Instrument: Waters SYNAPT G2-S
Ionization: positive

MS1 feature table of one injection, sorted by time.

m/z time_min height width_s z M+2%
337.231 0.75 3.0e2 21 - -
283.043 0.75 2.8e2 8 - -
361.067 0.76 4.0e2 45 - -
637.300 0.76 3.7e2 28 - -
326.962 0.78 4.5e2 58 - -
764.203 0.78 3.5e2 12 - -
353.128 0.80 3.9e2 16 - -
547.353 0.80 3.8e2 61 - -
391.204 0.80 3.6e2 37 - -
165.111 0.81 3.2e2 27 - -
359.237 0.81 3.1e2 10 - -
621.389 0.81 2.8e2 35 - -
763.216 0.84 5.4e2 10 - -
659.472 0.84 3.1e2 18 - -
528.190 0.84 3.0e2 7 - -
505.098 0.84 2.9e2 27 - -
552.629 0.86 4.2e2 34 - -
415.147 0.86 3.8e2 38 - -
284.993 0.88 4.6e2 9 - -
781.148 0.88 4.4e2 6 - -
453.202 0.88 3.9e2 13 - -
421.235 0.88 3.2e2 13 - -
173.078 0.88 2.7e2 10 - -
208.094 0.89 4.9e2 28 - -
333.052 0.89 4.1e2 15 - -
275.090 0.89 3.6e2 20 - -
166.083 0.89 3.4e2 32 - -
430.434 0.89 3.3e2 15 - -
519.126 0.89 3.2e2 9 - -
635.405 0.89 3.1e2 24 - -
401.260 0.89 2.9e2 11 - -
664.449 0.89 2.8e2 52 - -
419.118 0.91 3.2e2 21 - -
195.183 0.91 3.0e2 24 - -
337.140 0.91 2.7e2 12 - -
658.498 0.91 2.7e2 9 - -
313.155 0.93 3.5e2 40 - -
400.978 0.93 3.3e2 22 - -
351.150 0.95 3.5e2 24 - -
198.111 0.96 3.0e2 8 - -
332.182 0.96 2.9e2 14 - -
332.110 0.98 4.4e2 21 - -
470.128 0.98 3.1e2 7 - -
375.209 1.00 4.2e2 25 - -
710.197 1.00 3.8e2 50 - -
213.110 1.00 3.2e2 14 - -
725.221 1.01 5.6e2 8 - -
332.354 1.01 3.0e2 7 - -
361.138 1.01 2.9e2 13 - -
403.105 1.03 4.1e2 10 - -
229.048 1.03 3.8e2 15 - -
804.234 1.03 3.2e2 16 - -
523.593 1.03 2.9e2 27 - -
600.460 1.03 2.8e2 22 - -
423.470 1.05 3.6e2 10 - -
311.168 1.05 3.5e2 21 - -
178.871 1.05 2.8e2 14 - -
387.124 1.07 4.4e2 16 - -
440.172 1.07 4.3e2 48 - -
297.141 1.07 3.8e2 12 - -
283.045 1.07 3.1e2 9 - -
417.030 1.07 3.0e2 61 - -
280.093 1.07 2.9e2 7 - -
689.148 1.07 2.8e2 15 - -
172.093 1.08 4.1e2 16 - -
329.100 1.08 3.2e2 7 - -
332.303 1.11 5.2e2 35 - -
224.088 1.11 3.4e2 22 - -
333.034 1.11 3.0e2 14 - -
359.236 1.13 3.6e2 12 - -
342.014 1.15 4.4e2 7 - -
360.332 1.15 3.5e2 19 - -
722.495 1.15 3.1e2 15 - -
637.458 1.16 4.5e2 22 - -
302.104 1.16 3.3e2 13 - -
266.996 1.18 5.2e2 57 - -
209.169 1.18 3.3e2 17 - -
721.498 1.18 2.8e2 13 - -
286.308 1.20 3.2e2 14 - -
221.082 1.21 4.5e2 52 - -
210.991 1.21 3.5e2 9 - -
374.371 1.21 3.2e2 14 - -
336.149 1.23 4.8e2 28 - -
204.100 1.23 3.4e2 8 - -
468.383 1.23 3.2e2 41 - -
556.433 1.23 2.7e2 12 - -
352.210 1.25 4.5e2 24 - -
415.147 1.25 3.5e2 27 - -
214.251 1.27 3.9e2 9 - -
254.047 1.28 3.5e2 10 - -
512.413 1.28 3.4e2 15 - -
343.011 1.28 2.9e2 28 - -
372.088 1.30 3.7e2 78 - -
144.100 1.32 3.5e2 7 - -
363.305 1.32 3.4e2 26 - -
408.360 1.32 3.2e2 9 - -
360.121 1.32 3.2e2 44 - -
838.223 1.32 3.2e2 15 - -
533.338 1.32 3.1e2 23 - -
261.074 1.33 4.6e2 53 - -
